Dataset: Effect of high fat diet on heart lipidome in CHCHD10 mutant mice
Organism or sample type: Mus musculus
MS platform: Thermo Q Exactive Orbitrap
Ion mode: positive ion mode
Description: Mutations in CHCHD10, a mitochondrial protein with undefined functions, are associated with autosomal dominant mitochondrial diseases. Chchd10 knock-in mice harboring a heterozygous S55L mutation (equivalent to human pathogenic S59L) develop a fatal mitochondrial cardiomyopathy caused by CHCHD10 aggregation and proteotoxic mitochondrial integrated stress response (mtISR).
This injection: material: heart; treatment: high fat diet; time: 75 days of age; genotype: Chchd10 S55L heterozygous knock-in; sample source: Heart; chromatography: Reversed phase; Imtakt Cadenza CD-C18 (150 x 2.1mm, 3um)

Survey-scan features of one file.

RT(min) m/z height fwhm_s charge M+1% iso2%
24.95 1009.8949 2.3e6 18 - - -
24.95 716.6324 8.2e5 7 1 52 -
24.97 857.7564 2.2e6 11 1 55 17
24.97 1034.9078 9.0e5 23 - - -
24.97 916.7815 6.1e5 8 - - -
24.97 968.7466 5.4e5 7 1 91 -
24.97 977.7812 4.7e5 5 - - -
24.97 482.4050 4.4e5 6 - - -
24.97 847.7570 4.0e5 14 - - -
24.99 371.3155 3.9e6 208 - - -
24.99 899.7441 2.0e6 13 - - -
24.99 895.8070 9.2e5 18 1 78 -
24.99 552.5065 7.1e5 19 - - -
24.99 1041.9586 5.5e5 8 - - -
24.99 811.6042 4.7e5 7 - - -
24.99 627.5341 4.5e5 18 1 58 -
24.99 810.7538 4.0e5 17 - - -
24.99 633.5315 3.9e5 5 - - -
25.01 1008.8917 3.4e6 16 - - -
25.01 970.8775 3.1e6 14 1 69 -
25.01 905.7582 1.6e6 11 - - -
25.01 917.7908 1.6e6 13 1 60 -
25.01 943.8072 1.3e6 12 - - -
25.01 848.8055 6.1e5 13 - - -
25.01 870.7932 4.2e5 16 - - -
25.01 758.5702 3.9e5 4 - - -
25.01 813.6546 3.0e5 7 - - -
25.01 808.7391 2.9e5 11 - - -
25.03 371.3579 6.9e5 7 - - -
25.03 338.3417 5.7e5 140 - - -
25.03 922.8289 5.2e5 7 - - -
25.03 892.7850 5.1e5 10 - - -
25.03 822.7908 4.0e5 12 - - -
25.03 1014.8877 3.6e5 10 1 60 -
25.03 796.7369 3.2e5 18 - - -
25.03 1022.9474 3.0e5 6 - - -
25.03 760.5828 2.9e5 12 - - -
25.03 967.7373 2.8e5 10 - - -
25.05 671.5725 1.2e6 7 1 64 -
25.05 839.7460 8.0e5 8 1 43 -
25.05 768.5536 6.7e5 28 1 35 -
25.05 987.8318 5.9e5 11 1 76 -
25.05 976.8312 5.3e5 10 1 83 -
25.05 1040.9577 4.9e5 10 - - -
25.05 996.9316 4.8e5 6 1 51 -
25.07 865.7642 1.1e6 11 1 65 -
25.07 962.8149 7.7e5 7 - - -
25.07 662.7166 6.7e5 7 1 51 -
25.07 897.7283 4.4e5 13 1 72 -
25.07 814.6686 3.1e5 11 - - -
25.09 866.8155 3.6e6 10 1 57 20
25.09 855.7402 7.9e5 30 - - -
25.09 880.7466 5.6e5 36 - - -
25.09 693.6364 4.0e5 5 - - -
25.09 853.7234 3.6e5 8 - - -
25.11 882.7597 1.6e6 18 - - -
25.11 808.7736 1.5e6 8 1 73 -
25.11 944.8120 8.1e5 19 - - -
25.11 931.7716 4.9e5 6 - - -
25.11 804.7801 4.8e5 8 1 58 -
25.11 921.7308 3.6e5 22 1 54 -
25.11 924.7490 3.4e5 22 - - -
25.11 778.7634 3.3e5 6 - - -
25.13 845.7949 3.2e6 8 1 59 19
25.13 893.7921 2.5e6 10 1 65 -
25.13 664.4573 6.4e5 144 - - -
25.13 718.6493 6.1e5 10 1 56 -
25.13 660.9530 5.3e5 142 - - -
25.13 972.9333 4.0e5 10 - - -
25.13 587.5398 3.3e5 7 1 28 -
25.13 634.5395 2.7e5 17 - - -
25.15 867.7770 6.0e6 10 1 60 18
25.15 841.7611 3.8e6 10 1 57 20
25.15 819.7786 2.4e6 7 1 62 23
25.15 946.9161 1.7e6 8 1 57 -
25.15 990.8835 1.5e6 13 1 96 -
25.15 871.8104 9.7e5 11 1 68 33
25.15 1028.9562 9.6e5 10 1 72 -
25.15 676.9997 3.1e5 105 - - -
25.17 963.8331 3.4e6 11 1 37 -
25.17 591.5708 1.6e6 11 1 43 -
25.17 1042.9713 1.3e6 10 1 74 29
25.17 920.9000 1.2e6 7 1 49 -
25.17 989.8489 6.3e5 11 - - -
25.17 996.8891 5.2e5 18 1 71 -
25.17 659.5966 3.5e5 8 - - -
25.17 1068.9880 3.3e5 10 - - -
25.17 789.6175 3.0e5 17 - - -
25.17 1102.9210 2.8e5 6 - - -
25.19 537.5237 5.7e6 7 1 36 11
25.19 810.7901 5.3e6 7 1 52 15
25.19 1002.9412 2.3e6 8 1 72 28
25.19 565.5537 1.5e6 12 1 43 -
25.19 633.5810 1.1e6 8 1 47 -
25.19 815.7451 7.7e5 8 1 50 -
25.19 793.7638 6.9e5 7 1 38 -
25.19 631.5655 6.0e5 10 - - -
25.19 979.8087 5.4e5 10 1 83 -
25.19 1017.9035 3.9e5 10 - - -
25.19 736.0622 3.8e5 135 - - -
25.21 1016.9560 3.0e6 10 1 85 31
25.21 605.5500 2.9e6 8 1 44 -
25.21 953.7915 1.4e6 10 1 69 28
25.21 737.0580 7.3e5 142 - - -
25.21 969.8228 4.5e5 10 1 72 -
25.21 550.6291 3.6e5 133 - - -
25.21 415.2115 3.4e5 125 - - -
25.21 744.5534 3.1e5 25 - - -
25.23 990.9402 4.2e6 7 1 68 24
25.23 964.8706 3.9e6 10 1 78 -
25.23 976.9248 2.8e6 10 1 61 22
25.23 948.8892 2.4e6 13 1 61 -
25.23 607.5658 1.5e6 7 1 32 -
25.23 927.7757 1.5e6 8 1 72 22
25.23 663.4540 1.4e6 170 - - -
25.23 996.7806 8.2e5 7 1 92 -
25.23 765.5778 7.6e5 149 - - -
25.23 532.4115 7.6e5 146 - - -
25.23 1022.7954 6.4e5 10 1 75 -
25.23 907.9443 4.8e5 7 - - -
25.23 932.7835 4.6e5 11 - - -
25.23 792.7788 2.8e5 10 - - -
25.25 885.7867 2.8e6 8 1 62 18
25.25 964.9233 1.2e6 8 1 57 33
25.25 579.5348 1.2e6 8 1 46 -
25.25 890.8131 5.0e5 8 - - -
25.25 1044.9259 3.8e5 10 1 42 -
25.25 818.7953 3.7e5 13 - - -
25.25 1157.0405 3.2e5 8 - - -
25.25 970.7664 2.9e5 6 - - -
25.27 992.9006 1.4e6 23 1 62 -
25.27 945.8224 1.1e6 12 - - -
25.27 1036.9231 8.4e5 13 1 72 -
25.27 750.5593 4.6e5 147 1 59 -
25.27 510.5605 3.8e5 6 - - -
25.27 923.8398 3.4e5 12 1 88 -
25.29 1127.0609 2.1e6 8 1 85 42
25.29 1010.9078 1.8e6 18 1 75 -
25.29 901.7626 3.5e5 7 - - -
25.29 735.0628 3.3e5 144 - - -
25.29 898.8281 3.3e5 10 - - -
25.31 966.8834 4.4e6 12 1 65 -
25.31 972.8930 3.5e6 11 1 63 -
25.31 919.8066 1.1e6 11 1 52 -
25.31 391.2843 8.4e5 156 - - -
25.31 850.8215 6.7e5 10 1 68 -
25.31 971.8376 5.9e5 11 1 69 -
25.31 888.8002 3.6e5 11 - - -
25.33 998.9068 5.3e5 16 1 86 -
25.33 977.8486 3.7e5 8 - - -
25.33 570.4579 2.7e5 138 - - -
25.35 920.8622 4.9e6 10 1 63 26
25.35 388.3422 6.3e5 172 1 32 -
25.37 675.6775 1.8e6 6 1 52 -
25.37 680.6328 8.9e5 6 1 52 -
25.39 942.8821 2.9e6 27 1 59 -
25.39 895.8512 9.6e5 13 1 45 -
25.39 1026.9948 5.9e5 6 1 70 30
25.39 668.6333 5.5e5 7 1 55 -
25.39 673.5887 4.3e5 6 - - -
25.41 832.8110 1.3e6 10 1 63 -
25.41 858.8268 1.1e6 8 1 56 -
25.41 806.7956 6.7e5 10 1 62 -
25.41 863.7863 2.8e5 12 - - -
25.43 617.5865 5.5e5 11 1 48 -
25.43 1018.9145 4.1e5 19 1 68 -
25.45 916.8682 5.3e6 11 1 69 22
25.45 591.5708 4.5e6 8 1 43 -
25.45 895.8082 2.4e6 10 1 60 27
25.45 1012.9230 1.3e6 11 1 72 -
25.45 921.8229 8.9e5 11 1 56 -
25.45 873.8268 5.6e5 8 1 63 17
25.45 974.9496 4.9e5 8 1 79 -
25.45 619.6023 4.4e5 12 1 49 -
25.45 899.8412 2.8e5 7 1 54 -
25.47 869.7926 4.2e6 7 1 61 20
25.47 965.8494 1.7e6 8 1 43 -
25.47 847.8101 1.2e6 8 1 73 27
25.47 948.9313 1.0e6 7 1 59 20
25.47 991.8653 8.1e5 11 1 37 -
25.47 885.7666 4.4e5 7 1 62 -
25.47 738.0590 3.9e5 139 - - -
25.47 618.5133 3.4e5 143 - - -
25.47 906.8836 3.2e5 6 1 65 -
25.47 1071.0003 3.1e5 10 1 64 -
25.49 838.8218 5.3e6 8 1 58 19
25.49 565.5551 3.9e6 8 1 36 9
25.49 537.5227 7.6e5 7 1 33 -
25.49 1044.9864 5.6e5 8 1 65 -
25.49 593.5854 5.1e5 12 1 47 -
25.49 821.7933 4.7e5 8 1 61 -
25.49 1018.9710 4.4e5 11 - - -
25.49 916.8279 2.7e5 13 - - -
25.51 939.8329 1.4e6 9 1 46 21
25.51 843.7770 1.4e6 7 1 63 22
25.51 662.9484 9.5e5 145 - - -
25.51 1019.9747 4.7e5 7 - - -
25.51 661.9524 4.4e5 145 - - -
25.53 884.8433 7.1e5 11 1 67 -
25.55 908.8631 4.8e6 10 1 60 31
25.55 913.8171 5.0e5 9 1 79 51
25.55 973.8533 3.9e5 13 1 64 -
25.55 1020.9305 3.0e5 18 1 69 -
25.55 820.8109 2.8e5 10 1 39 -
25.57 968.8997 2.2e6 13 1 69 -
25.57 994.9147 1.0e6 15 1 67 -
25.57 947.8375 5.1e5 22 1 58 -
25.57 846.8274 3.4e5 13 1 48 -
25.59 923.8831 5.4e5 13 1 76 -
25.62 1038.9372 4.2e5 16 1 74 -
25.64 974.9090 1.7e6 11 1 65 -
25.64 948.8937 1.6e6 12 1 64 -
25.64 1000.9239 5.3e5 13 1 70 -
25.64 529.4405 3.3e5 135 - - -
25.64 878.8536 2.9e5 9 1 76 -
25.66 664.9463 3.4e5 134 - - -
25.70 970.9146 8.1e5 18 1 70 -
25.70 886.8594 4.5e5 13 1 69 -
25.70 645.6181 3.9e5 10 1 46 -
25.72 860.8429 1.1e6 11 1 59 15
25.72 949.8543 4.6e5 12 1 58 -
25.74 918.8846 3.9e6 11 1 70 24
25.74 944.9006 2.0e6 12 1 71 26
25.74 834.8273 1.4e6 9 1 61 16
25.74 865.7996 2.8e5 11 1 48 -
25.76 619.6025 1.0e6 10 1 44 16
25.76 923.8398 9.6e5 10 1 57 18
25.76 1014.9403 8.4e5 13 1 78 -
25.76 839.7836 3.3e5 10 1 55 -
25.78 892.8692 5.0e6 9 1 62 22
25.78 988.9258 2.6e6 11 1 73 32
25.78 897.8242 1.4e6 9 1 58 17
25.78 808.8117 5.3e5 9 1 61 -
25.78 993.8817 3.5e5 11 1 40 24
25.80 593.5870 1.1e6 9 1 45 11
25.82 962.9101 2.2e6 10 1 70 32
25.82 866.8538 2.1e6 9 1 61 22
25.82 565.5546 4.4e5 10 1 39 -
25.84 871.8090 7.7e5 9 1 60 19
25.84 967.8655 2.9e5 9 1 55 38
25.86 937.8987 7.2e5 14 1 70 46
25.86 996.9318 5.7e5 12 1 74 27
25.86 912.8756 4.4e5 11 1 68 -
25.88 848.8429 3.4e5 15 1 60 -
25.92 950.9110 5.7e5 16 1 62 27
25.94 1002.9416 3.1e5 11 1 74 34
25.96 977.9298 3.2e5 12 - - -
25.98 515.4254 3.6e5 138 - - -
26.05 972.9337 5.4e5 14 1 78 26
26.05 888.8754 3.9e5 11 1 71 19
26.07 946.9174 1.3e6 10 1 66 23
26.07 862.8596 8.1e5 9 1 62 18
26.09 1016.9571 4.4e5 11 1 74 -
26.09 951.8724 3.4e5 10 1 62 21
26.09 647.6345 3.1e5 10 1 51 -
26.11 920.9013 1.6e6 9 1 62 20
26.11 925.8570 4.9e5 9 1 54 17
26.11 836.8435 4.2e5 10 1 69 22
26.13 991.9454 3.2e5 12 1 49 -
26.17 894.8862 5.6e5 10 1 72 21
26.40 890.8913 3.7e5 11 1 70 19
26.48 948.9335 2.9e5 10 1 74 25
26.78 1125.0539 4.5e5 10 1 78 31
27.37 365.1061 3.5e5 10 - - -
27.39 553.3907 5.1e5 85 1 38 -
27.41 393.2977 5.9e5 15 1 24 -
27.41 881.7571 4.4e5 13 1 59 -
27.41 908.7756 3.2e5 12 1 80 -
27.43 430.9139 8.5e5 10 1 6 -
27.43 566.8892 5.7e5 6 - - -
27.43 498.9015 5.7e5 10 - - -
27.43 362.9263 5.6e5 11 - - -
27.43 702.8641 5.4e5 9 - - -
27.43 634.8766 4.3e5 5 - - -
27.43 770.8515 3.9e5 6 - - -
27.43 838.8390 3.5e5 7 - - -
27.43 993.9528 3.4e5 7 1 66 19
27.43 395.4109 3.4e5 10 1 26 -
27.45 497.4799 5.8e5 7 2 69 -
27.45 331.9888 4.4e5 9 3 73 -
27.49 776.5916 4.5e5 13 3 137 -
27.49 409.2712 3.5e5 11 1 22 -
27.49 608.8769 3.4e5 10 - - -
27.49 779.2570 3.0e5 10 3 151 -
27.51 902.8152 2.4e6 11 1 59 -
27.51 900.8001 2.3e6 11 1 67 -
27.51 876.7996 2.1e6 6 1 52 30
27.51 923.7454 1.3e6 10 1 55 -
27.51 921.7296 1.3e6 7 1 59 -
27.51 931.9084 1.2e6 13 - - -
27.51 898.7846 1.1e6 11 1 60 -
27.51 897.7300 1.0e6 10 1 54 -
27.51 895.7145 9.2e5 7 1 60 -
27.51 1164.6340 8.2e5 12 2 84 -
27.51 776.7588 7.8e5 11 - - -
27.51 907.7720 5.5e5 13 - - -
27.51 919.7139 5.3e5 7 1 64 -
27.51 905.7570 5.0e5 13 1 56 -
27.51 848.7689 5.0e5 11 1 58 -
27.51 777.0929 4.9e5 11 - - -
27.51 924.7998 4.1e5 6 1 73 -
27.51 879.7417 4.0e5 13 1 60 -
27.51 779.4247 3.6e5 15 - - -
27.51 1119.0335 3.3e5 12 - - -
27.51 1168.3819 3.3e5 13 2 91 -
27.51 929.8339 3.0e5 12 - - -
27.51 601.5189 3.0e5 12 - - -
27.51 871.7138 3.0e5 7 1 52 27
27.51 869.6988 2.8e5 5 1 57 -
27.53 874.7846 2.0e6 11 1 55 -
27.53 599.5031 8.3e5 12 1 54 -
27.53 795.5725 6.6e5 11 1 77 -
27.53 872.7690 6.0e5 11 1 55 -
27.53 850.7841 5.9e5 11 1 64 -
27.53 839.6324 5.1e5 10 - - -
27.53 1118.7482 4.8e5 9 1 34 -
27.53 926.8150 4.7e5 12 1 72 -
27.53 824.5533 4.2e5 5 1 49 -
27.53 1118.8907 3.8e5 15 - - -
27.53 930.8463 3.8e5 12 - - -
27.53 1116.6038 3.6e5 11 - - -
27.53 791.6242 3.5e5 10 - - -
27.53 811.6667 3.3e5 10 - - -
27.53 935.5088 3.2e5 11 1 43 -
27.53 1116.4628 3.0e5 12 - - -
27.53 934.9077 3.0e5 13 1 56 -
27.53 1118.6041 2.9e5 12 1 69 -
27.53 1121.0306 2.8e5 12 - - -
27.53 1121.3181 2.8e5 13 1 27 47
27.55 808.5823 5.8e6 9 - - -
27.55 734.5687 2.0e6 10 1 46 -
27.55 932.1089 1.1e6 12 1 5 -
27.55 766.5364 9.3e5 9 1 50 -
27.55 904.5899 8.9e5 9 1 53 25
27.55 748.5268 8.5e5 9 - - -
27.55 931.7078 8.3e5 13 1 35 -
27.55 1164.3833 7.7e5 12 2 96 -
27.55 764.5212 7.7e5 9 1 51 -
27.55 627.5343 7.4e5 9 1 45 19
27.55 792.5886 7.1e5 9 1 42 -
27.55 932.3093 7.1e5 13 - - -
27.55 790.5359 6.7e5 10 1 50 -
27.55 780.5514 6.6e5 9 1 42 -
27.55 753.6129 6.5e5 9 1 45 -
27.55 772.5836 6.5e5 5 1 45 23
27.55 766.5736 6.3e5 9 1 52 -
27.55 742.5372 5.3e5 9 - - -
27.55 790.5725 5.1e5 9 1 59 -
27.55 740.5221 4.1e5 9 - - -
27.55 1121.4609 4.0e5 7 - - -
27.55 603.5346 3.9e5 10 - - -
27.55 800.5784 3.9e5 10 - - -
27.55 856.5782 3.8e5 9 1 52 -
27.55 804.5510 3.7e5 10 1 70 -
27.55 935.3072 3.6e5 12 1 35 -
27.55 794.6034 3.6e5 9 - - -
27.55 816.5763 3.6e5 9 - - -
27.55 935.1070 3.5e5 11 1 42 -
27.55 732.5534 3.5e5 9 - - -
27.55 716.5219 3.5e5 9 1 43 -
27.55 774.5389 3.4e5 9 1 63 -
27.55 1119.1757 3.1e5 10 - - -
27.55 577.5189 3.0e5 10 - - -
27.55 934.7052 2.9e5 7 - - -
27.55 768.5869 2.8e5 9 - - -
27.57 932.5095 5.0e5 12 - - -
27.59 931.5068 3.3e5 13 - - -
27.61 836.6133 3.5e6 10 1 53 -
27.61 768.5531 3.4e6 5 1 48 18
27.61 809.5865 2.8e6 9 - - -
27.61 792.5524 2.5e6 5 1 57 -
27.61 744.5533 2.3e6 11 1 47 29
27.61 832.5829 2.3e6 7 1 55 -
27.61 703.5742 2.1e6 7 1 48 13
27.61 814.6302 2.1e6 5 1 48 24
27.61 830.5684 2.0e6 6 1 50 -
27.61 787.6669 1.6e6 10 1 55 15
27.61 794.5665 1.5e6 5 - - -
27.61 762.5954 1.4e6 10 1 30 -
27.61 813.6861 1.4e6 5 1 51 -
27.61 759.6347 1.2e6 5 - - -
27.61 731.6055 9.8e5 10 1 43 -
27.61 815.6965 8.2e5 5 - - -
27.61 776.5578 6.9e5 5 1 49 -
27.61 812.6546 6.7e5 11 - - -
27.61 928.8305 6.3e5 12 - - -
27.61 752.5579 6.3e5 5 1 58 -
27.61 638.5714 6.1e5 10 1 36 12
27.61 750.5406 5.9e5 10 - - -
27.61 749.5303 5.4e5 9 - - -
27.61 636.5556 5.4e5 9 1 57 -
27.61 738.6461 5.4e5 7 1 41 -
27.61 756.5524 4.9e5 7 1 38 -
27.61 801.6832 4.6e5 12 1 60 -
27.61 565.5663 4.6e5 5 1 38 -
27.61 785.6519 4.1e5 5 - - -
27.61 802.5942 4.1e5 10 - - -
27.61 1164.1323 3.6e5 13 - - -
27.61 887.5635 3.6e5 7 - - -
27.61 524.3710 3.6e5 7 1 25 -
27.61 724.5269 3.4e5 10 1 35 -
27.61 896.7686 3.3e5 5 - - -
27.61 537.5352 3.3e5 9 1 41 -
27.61 828.5482 3.3e5 7 1 37 -
27.61 736.5747 3.2e5 9 - - -
27.61 778.5709 3.1e5 5 - - -
27.61 797.5872 3.0e5 10 - - -
27.61 610.5399 2.9e5 10 - - -
27.61 799.6670 2.8e5 6 - - -
27.61 634.5405 2.8e5 12 - - -
